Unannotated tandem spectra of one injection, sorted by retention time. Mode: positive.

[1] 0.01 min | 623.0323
289.942: 4%; 331.952: 8%; 351.960: 9%; 353.953: 5%; 391.978: 4%; 393.973: 15%; 413.978: 8%; 415.971: 13%; 455.988: 15%; 457.986: 5%; 475.992: 18%; 477.989: 31%; 540.006: 90%; 541.012: 11%; 558.018: 25%; 559.016: 4%; 623.032: 100%

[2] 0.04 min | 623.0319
125.991: 4%; 269.939: 5%; 289.944: 6%; 290.932: 7%; 329.961: 4%; 331.957: 7%; 351.958: 6%; 353.960: 5%; 373.963: 5%; 393.973: 23%; 413.977: 10%; 415.974: 12%; 455.985: 19%; 457.987: 7%; 475.993: 18%; 477.990: 34%; 478.993: 4%; 540.005: 87%; 541.005: 10%; 558.019: 29%; 559.019: 5%; 623.033: 100%

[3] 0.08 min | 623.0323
287.948: 4%; 289.945: 5%; 291.942: 4%; 331.957: 8%; 351.962: 7%; 393.972: 11%; 413.975: 9%; 415.973: 13%; 455.988: 17%; 475.995: 14%; 477.988: 26%; 540.006: 84%; 541.008: 10%; 558.017: 27%; 623.032: 100%

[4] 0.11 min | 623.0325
267.942: 4%; 274.930: 5%; 329.961: 4%; 331.956: 8%; 333.949: 4%; 351.962: 7%; 373.966: 5%; 393.970: 23%; 413.980: 12%; 415.972: 13%; 455.988: 15%; 457.982: 5%; 475.994: 18%; 477.990: 35%; 540.006: 81%; 541.010: 11%; 558.018: 28%; 623.033: 100%

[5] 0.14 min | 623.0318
125.991: 4%; 287.949: 4%; 289.943: 5%; 331.956: 9%; 351.960: 9%; 353.957: 5%; 393.972: 17%; 395.963: 5%; 413.977: 12%; 415.973: 12%; 455.988: 14%; 457.980: 6%; 475.996: 20%; 477.989: 29%; 478.984: 5%; 540.006: 87%; 541.009: 11%; 558.015: 29%; 623.031: 100%

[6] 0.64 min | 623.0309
125.993: 4%; 248.980: 4%; 289.944: 7%; 311.948: 4%; 331.954: 7%; 333.952: 4%; 351.960: 8%; 353.957: 4%; 373.964: 5%; 393.972: 19%; 413.978: 14%; 415.972: 15%; 455.988: 16%; 457.980: 6%; 475.994: 24%; 477.990: 29%; 478.988: 5%; 540.006: 87%; 541.008: 11%; 558.016: 32%; 623.031: 100%

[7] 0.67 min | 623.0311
290.930: 5%; 331.954: 9%; 373.966: 4%; 393.971: 18%; 395.970: 5%; 413.976: 11%; 415.972: 14%; 455.988: 14%; 457.983: 5%; 475.993: 17%; 477.990: 29%; 478.989: 4%; 540.006: 87%; 541.007: 13%; 558.018: 33%; 623.032: 100%

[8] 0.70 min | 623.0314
125.993: 4%; 269.937: 4%; 287.951: 3%; 289.946: 5%; 290.930: 4%; 291.937: 4%; 331.953: 10%; 351.960: 6%; 353.954: 5%; 393.970: 14%; 413.975: 11%; 415.972: 7%; 455.991: 16%; 457.985: 4%; 475.994: 13%; 477.990: 29%; 540.007: 74%; 541.008: 10%; 558.018: 25%; 559.020: 4%; 623.033: 100%

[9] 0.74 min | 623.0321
289.943: 4%; 291.939: 4%; 331.955: 9%; 351.959: 7%; 353.956: 5%; 393.972: 16%; 395.970: 7%; 413.978: 10%; 415.973: 11%; 455.989: 17%; 457.984: 5%; 475.994: 20%; 477.990: 32%; 478.996: 4%; 540.006: 79%; 541.011: 8%; 558.016: 27%; 559.022: 5%; 623.032: 100%

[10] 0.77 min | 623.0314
125.992: 4%; 329.962: 4%; 331.954: 7%; 351.962: 8%; 353.955: 5%; 393.971: 15%; 413.977: 12%; 415.974: 11%; 455.986: 15%; 457.982: 7%; 475.996: 19%; 477.990: 34%; 478.986: 4%; 540.005: 85%; 541.009: 9%; 558.018: 24%; 623.031: 100%

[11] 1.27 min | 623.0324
269.940: 5%; 289.942: 4%; 331.953: 9%; 351.962: 5%; 393.971: 16%; 413.977: 15%; 415.975: 12%; 455.988: 17%; 457.981: 5%; 475.992: 17%; 477.989: 36%; 540.006: 83%; 541.011: 11%; 558.017: 30%; 559.015: 4%; 623.032: 100%

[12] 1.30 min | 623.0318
289.944: 5%; 331.953: 8%; 333.953: 4%; 351.961: 7%; 373.964: 5%; 393.972: 21%; 413.977: 11%; 415.971: 9%; 455.989: 16%; 475.993: 18%; 477.988: 32%; 540.006: 89%; 541.012: 12%; 558.017: 31%; 623.033: 100%

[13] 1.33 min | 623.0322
269.934: 4%; 287.947: 4%; 289.942: 6%; 329.959: 4%; 331.954: 7%; 349.964: 3%; 351.963: 5%; 393.970: 17%; 413.977: 9%; 415.975: 13%; 455.987: 15%; 457.985: 5%; 475.993: 19%; 477.988: 33%; 540.005: 89%; 541.010: 7%; 558.015: 27%; 559.017: 4%; 623.032: 100%

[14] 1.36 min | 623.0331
287.950: 5%; 289.944: 5%; 291.940: 4%; 331.954: 8%; 351.962: 7%; 353.957: 5%; 371.970: 4%; 373.967: 4%; 393.971: 17%; 413.977: 14%; 415.970: 12%; 455.988: 11%; 475.993: 18%; 477.990: 32%; 540.005: 81%; 541.008: 10%; 558.014: 22%; 623.032: 100%

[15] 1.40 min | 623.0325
287.949: 3%; 289.943: 5%; 331.956: 11%; 351.962: 5%; 352.948: 4%; 353.957: 3%; 373.962: 5%; 393.973: 15%; 395.971: 5%; 413.976: 13%; 415.971: 11%; 455.986: 13%; 457.983: 4%; 475.995: 18%; 477.988: 30%; 478.982: 3%; 540.005: 74%; 541.010: 10%; 558.015: 28%; 559.020: 4%; 623.032: 100%

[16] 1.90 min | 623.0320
125.992: 4%; 269.937: 4%; 289.944: 6%; 290.931: 4%; 331.955: 8%; 351.963: 4%; 393.972: 13%; 395.969: 5%; 413.978: 14%; 415.973: 14%; 455.987: 16%; 475.996: 15%; 477.991: 26%; 540.006: 73%; 541.009: 13%; 558.017: 24%; 559.022: 4%; 623.033: 100%

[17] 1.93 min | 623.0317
287.946: 3%; 289.943: 4%; 290.926: 4%; 329.960: 4%; 331.954: 9%; 351.960: 7%; 393.971: 13%; 395.969: 3%; 413.975: 10%; 415.972: 9%; 455.988: 14%; 457.982: 4%; 475.994: 18%; 477.988: 24%; 478.990: 3%; 540.006: 74%; 541.008: 9%; 558.015: 25%; 623.032: 100%

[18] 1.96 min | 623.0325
125.992: 4%; 287.947: 4%; 289.939: 4%; 329.960: 4%; 331.954: 9%; 351.961: 5%; 393.973: 15%; 413.976: 13%; 415.974: 11%; 455.987: 14%; 457.984: 5%; 475.994: 18%; 477.991: 35%; 478.982: 5%; 540.006: 81%; 541.009: 10%; 558.016: 26%; 559.024: 4%; 623.033: 100%

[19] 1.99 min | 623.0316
289.944: 7%; 290.929: 4%; 311.947: 4%; 331.954: 12%; 351.963: 6%; 353.954: 5%; 393.970: 17%; 413.977: 12%; 415.972: 12%; 455.985: 13%; 475.994: 17%; 477.990: 28%; 540.007: 86%; 541.008: 8%; 558.016: 32%; 559.023: 4%; 623.033: 100%

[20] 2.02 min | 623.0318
287.952: 4%; 289.940: 5%; 331.955: 10%; 351.961: 7%; 393.970: 14%; 395.967: 4%; 413.976: 11%; 415.972: 11%; 455.988: 15%; 457.980: 4%; 475.994: 16%; 477.988: 31%; 478.988: 6%; 540.005: 91%; 541.010: 10%; 558.017: 24%; 623.033: 100%

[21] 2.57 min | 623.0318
289.945: 6%; 309.954: 4%; 331.954: 11%; 351.959: 4%; 353.956: 4%; 393.972: 18%; 413.977: 8%; 415.972: 14%; 455.985: 11%; 457.984: 5%; 475.991: 13%; 477.991: 30%; 540.007: 87%; 541.009: 10%; 558.016: 25%; 623.032: 100%

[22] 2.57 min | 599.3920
102.091: 5%; 123.117: 13%; 184.170: 47%; 185.171: 5%; 202.109: 5%; 216.126: 74%; 217.123: 6%; 242.144: 5%; 245.150: 9%; 253.108: 4%; 285.185: 14%; 298.204: 36%; 299.208: 12%; 302.204: 15%; 321.111: 5%; 351.145: 6%; 353.157: 4%; 359.180: 5%; 385.266: 13%; 459.268: 6%; 499.299: 20%; 500.306: 5%; 599.389: 100%

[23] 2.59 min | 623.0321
287.951: 5%; 289.944: 6%; 331.956: 11%; 351.961: 10%; 391.979: 4%; 393.972: 17%; 413.976: 11%; 415.973: 12%; 455.987: 16%; 457.980: 6%; 475.998: 17%; 477.991: 29%; 540.006: 85%; 541.010: 10%; 558.015: 31%; 623.033: 100%

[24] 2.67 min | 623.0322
289.944: 8%; 290.927: 4%; 331.956: 8%; 351.960: 5%; 352.947: 3%; 393.970: 12%; 395.967: 4%; 413.978: 11%; 415.975: 11%; 455.990: 12%; 457.983: 5%; 475.995: 19%; 477.990: 26%; 540.006: 76%; 541.007: 6%; 558.017: 22%; 623.032: 100%

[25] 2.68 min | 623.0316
269.940: 4%; 287.947: 4%; 311.946: 5%; 331.955: 9%; 351.963: 9%; 354.939: 4%; 393.969: 19%; 413.973: 12%; 415.976: 12%; 455.989: 19%; 457.988: 5%; 475.993: 16%; 477.991: 26%; 478.978: 5%; 540.006: 73%; 541.008: 12%; 558.017: 29%; 559.016: 5%; 623.031: 100%

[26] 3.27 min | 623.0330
289.945: 5%; 321.170: 8%; 322.170: 4%; 323.150: 5%; 323.185: 11%; 325.199: 5%; 329.958: 4%; 331.954: 7%; 351.963: 6%; 353.952: 5%; 393.972: 17%; 413.976: 9%; 415.974: 13%; 455.988: 19%; 457.984: 5%; 475.998: 14%; 477.989: 32%; 478.987: 5%; 540.007: 86%; 541.009: 12%; 558.018: 22%; 606.268: 4%; 623.032: 100%

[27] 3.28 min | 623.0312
287.951: 4%; 289.946: 5%; 321.168: 11%; 323.148: 5%; 323.184: 11%; 325.199: 10%; 331.954: 7%; 351.959: 4%; 373.962: 5%; 393.971: 20%; 413.980: 8%; 415.974: 10%; 455.989: 15%; 457.977: 4%; 475.994: 13%; 477.988: 25%; 478.990: 7%; 540.007: 82%; 541.007: 7%; 558.017: 30%; 623.033: 100%

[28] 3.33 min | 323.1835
69.020: 3%; 69.036: 6%; 81.072: 7%; 83.052: 21%; 93.035: 15%; 97.063: 3%; 111.045: 100%; 112.050: 4%; 123.081: 4%; 135.080: 5%; 139.004: 3%; 148.076: 3%; 150.092: 3%; 153.047: 3%; 155.078: 3%; 160.077: 3%; 177.055: 3%; 177.088: 3%; 179.071: 3%; 183.065: 3%; 190.081: 3%; 192.075: 5%; 202.107: 4%; 205.045: 3%; 207.109: 4%; 209.078: 7%; 221.041: 4%; 231.116: 8%; 240.100: 3%; 247.107: 6%; 248.118: 6%; 249.117: 3%; 276.115: 5%; 321.134: 3%; 321.172: 7%; 323.184: 20%

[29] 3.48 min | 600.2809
137.060: 4%; 153.046: 2%; 167.073: 3%; 181.084: 3%; 195.098: 3%; 197.080: 7%; 207.103: 3%; 209.083: 2%; 211.099: 3%; 223.098: 3%; 237.116: 3%; 254.082: 19%; 267.120: 4%; 281.138: 3%; 295.121: 4%; 295.157: 7%; 297.131: 5%; 297.165: 3%; 309.166: 2%; 311.153: 3%; 315.124: 3%; 324.155: 2%; 325.199: 3%; 329.163: 3%; 337.161: 2%; 339.176: 3%; 356.126: 3%; 378.205: 38%; 379.210: 11%; 380.221: 3%; 396.219: 82%; 397.224: 25%; 398.224: 2%; 582.272: 2%; 598.258: 2%; 600.282: 100%

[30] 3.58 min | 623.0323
125.993: 4%; 274.935: 4%; 323.185: 4%; 331.956: 7%; 351.963: 6%; 353.956: 5%; 393.972: 13%; 395.966: 3%; 413.978: 8%; 415.975: 8%; 455.986: 13%; 457.982: 6%; 475.992: 17%; 477.989: 30%; 478.987: 4%; 540.007: 76%; 541.012: 6%; 558.018: 24%; 623.033: 100%

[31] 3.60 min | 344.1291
93.071: 1%; 105.036: 2%; 111.044: 2%; 113.062: 1%; 115.077: 2%; 123.080: 2%; 137.099: 2%; 161.065: 1%; 195.097: 2%; 199.086: 2%; 204.083: 3%; 205.069: 2%; 205.120: 1%; 213.105: 1%; 214.061: 3%; 222.091: 15%; 223.095: 2%; 224.080: 1%; 232.077: 3%; 233.084: 6%; 234.090: 2%; 249.080: 13%; 250.087: 100%; 251.090: 15%; 252.091: 2%; 253.132: 1%; 255.121: 1%; 255.150: 1%; 270.089: 7%; 273.041: 2%; 298.156: 18%; 299.159: 3%; 326.160: 1%; 327.155: 1%; 342.146: 1%; 344.130: 72%

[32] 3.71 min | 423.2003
91.055: 5%; 95.084: 9%; 99.047: 6%; 109.067: 5%; 113.059: 5%; 119.087: 6%; 120.044: 10%; 121.062: 6%; 123.043: 7%; 123.078: 6%; 137.057: 7%; 153.055: 7%; 157.018: 5%; 163.073: 8%; 163.108: 5%; 166.049: 6%; 179.067: 5%; 181.084: 12%; 183.066: 5%; 209.078: 9%; 223.093: 6%; 225.115: 8%; 237.112: 21%; 249.112: 6%; 267.114: 6%; 275.137: 5%; 287.164: 6%; 291.118: 5%; 303.161: 20%; 304.167: 5%; 305.175: 35%; 321.169: 9%; 323.194: 6%; 405.190: 6%; 421.186: 88%; 423.197: 100%

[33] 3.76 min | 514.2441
109.067: 1%; 123.044: 3%; 123.081: 1%; 137.058: 1%; 149.134: 2%; 195.101: 1%; 209.082: 2%; 228.069: 1%; 229.076: 3%; 230.082: 3%; 231.084: 1%; 237.113: 1%; 242.082: 2%; 254.080: 5%; 255.089: 2%; 255.123: 2%; 267.122: 2%; 268.099: 2%; 280.137: 1%; 282.112: 3%; 283.117: 2%; 297.133: 1%; 298.144: 2%; 308.127: 2%; 322.143: 1%; 326.135: 2%; 327.142: 2%; 336.157: 1%; 360.198: 3%; 378.208: 100%; 379.210: 26%; 380.216: 4%; 396.218: 62%; 397.221: 18%; 398.224: 3%; 514.247: 2%

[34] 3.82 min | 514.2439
121.064: 3%; 123.042: 11%; 137.057: 3%; 181.085: 4%; 195.106: 5%; 197.079: 4%; 209.081: 7%; 210.053: 3%; 211.096: 3%; 217.048: 3%; 223.101: 3%; 252.131: 3%; 255.092: 3%; 255.123: 5%; 267.120: 7%; 269.120: 4%; 270.113: 6%; 275.118: 3%; 281.132: 3%; 282.115: 3%; 296.129: 3%; 298.139: 3%; 308.129: 3%; 322.143: 3%; 325.159: 4%; 340.157: 5%; 356.130: 3%; 377.100: 16%; 378.108: 4%; 378.207: 100%; 379.211: 21%; 380.217: 6%; 396.218: 66%; 397.219: 25%; 512.250: 3%; 514.244: 3%

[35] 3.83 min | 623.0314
287.950: 6%; 289.945: 7%; 295.152: 5%; 329.957: 4%; 331.953: 10%; 349.128: 19%; 350.134: 5%; 351.961: 5%; 380.220: 5%; 393.971: 15%; 395.970: 4%; 413.976: 9%; 415.976: 10%; 455.989: 15%; 457.985: 4%; 475.994: 14%; 477.989: 34%; 478.988: 5%; 540.006: 83%; 541.011: 9%; 558.015: 29%; 620.285: 5%; 623.032: 100%

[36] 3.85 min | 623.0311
125.992: 5%; 290.925: 4%; 331.957: 8%; 351.964: 10%; 352.952: 5%; 391.972: 5%; 393.973: 16%; 395.964: 5%; 411.982: 5%; 413.979: 12%; 415.975: 11%; 455.989: 12%; 457.978: 6%; 475.994: 20%; 477.990: 37%; 540.007: 89%; 541.010: 7%; 558.017: 32%; 621.325: 4%; 623.031: 100%

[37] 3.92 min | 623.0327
287.949: 5%; 289.944: 8%; 291.938: 6%; 311.947: 4%; 331.954: 7%; 351.960: 7%; 353.960: 7%; 391.971: 4%; 393.971: 18%; 395.969: 4%; 413.976: 13%; 415.974: 12%; 455.982: 12%; 475.990: 18%; 476.994: 4%; 477.991: 32%; 478.993: 7%; 540.006: 89%; 541.011: 11%; 558.017: 25%; 559.023: 5%; 623.031: 100%

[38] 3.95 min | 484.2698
87.045: 4%; 95.085: 2%; 109.065: 3%; 113.058: 2%; 123.042: 3%; 123.082: 4%; 137.058: 2%; 165.090: 2%; 177.089: 2%; 179.103: 2%; 181.086: 3%; 185.109: 4%; 195.105: 2%; 206.078: 4%; 209.078: 2%; 213.104: 5%; 223.095: 3%; 223.136: 2%; 235.130: 4%; 237.110: 5%; 251.088: 2%; 253.107: 2%; 256.108: 3%; 267.119: 2%; 281.137: 2%; 297.124: 2%; 340.133: 2%; 353.188: 2%; 380.224: 100%; 381.228: 27%; 382.232: 5%; 398.237: 2%; 399.234: 2%; 481.233: 2%; 482.244: 2%; 484.271: 90%

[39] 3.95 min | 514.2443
95.048: 6%; 97.065: 8%; 109.064: 6%; 123.041: 22%; 123.082: 12%; 137.056: 8%; 139.075: 10%; 177.089: 14%; 179.070: 8%; 179.101: 9%; 181.086: 27%; 183.066: 9%; 193.085: 13%; 195.102: 14%; 197.082: 10%; 209.079: 21%; 223.093: 9%; 237.108: 18%; 239.090: 8%; 255.120: 18%; 265.102: 6%; 267.118: 24%; 269.132: 6%; 295.151: 11%; 297.130: 10%; 301.086: 6%; 325.162: 11%; 352.149: 6%; 354.169: 7%; 376.192: 11%; 378.205: 20%; 394.203: 100%; 395.208: 41%; 396.207: 9%; 456.193: 6%; 512.263: 81%

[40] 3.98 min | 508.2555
93.069: 1%; 95.085: 1%; 107.085: 1%; 109.060: 1%; 113.060: 1%; 120.045: 62%; 121.048: 5%; 136.077: 1%; 148.039: 2%; 149.133: 2%; 162.055: 7%; 166.051: 100%; 167.053: 10%; 189.163: 3%; 207.174: 2%; 225.187: 1%; 256.100: 4%; 267.122: 2%; 298.218: 2%; 316.223: 2%; 326.211: 3%; 344.220: 2%; 354.208: 1%; 372.216: 2%; 394.237: 15%; 412.250: 1%; 490.244: 2%; 508.255: 3%

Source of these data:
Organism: Plenodomus chelidonii
Instrument: impact HD
Preparation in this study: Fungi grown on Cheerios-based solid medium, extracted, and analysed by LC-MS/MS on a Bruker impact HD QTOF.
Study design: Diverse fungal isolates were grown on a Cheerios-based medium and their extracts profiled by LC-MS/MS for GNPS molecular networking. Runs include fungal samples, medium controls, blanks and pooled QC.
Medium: Cheerios-based medium
Material: fungal culture extract
Title: Metabolomic fungi samples grown on a Cheerios-based medium UPDATED
Tags: Metabolomic, fungi, Microbes, Cheerios
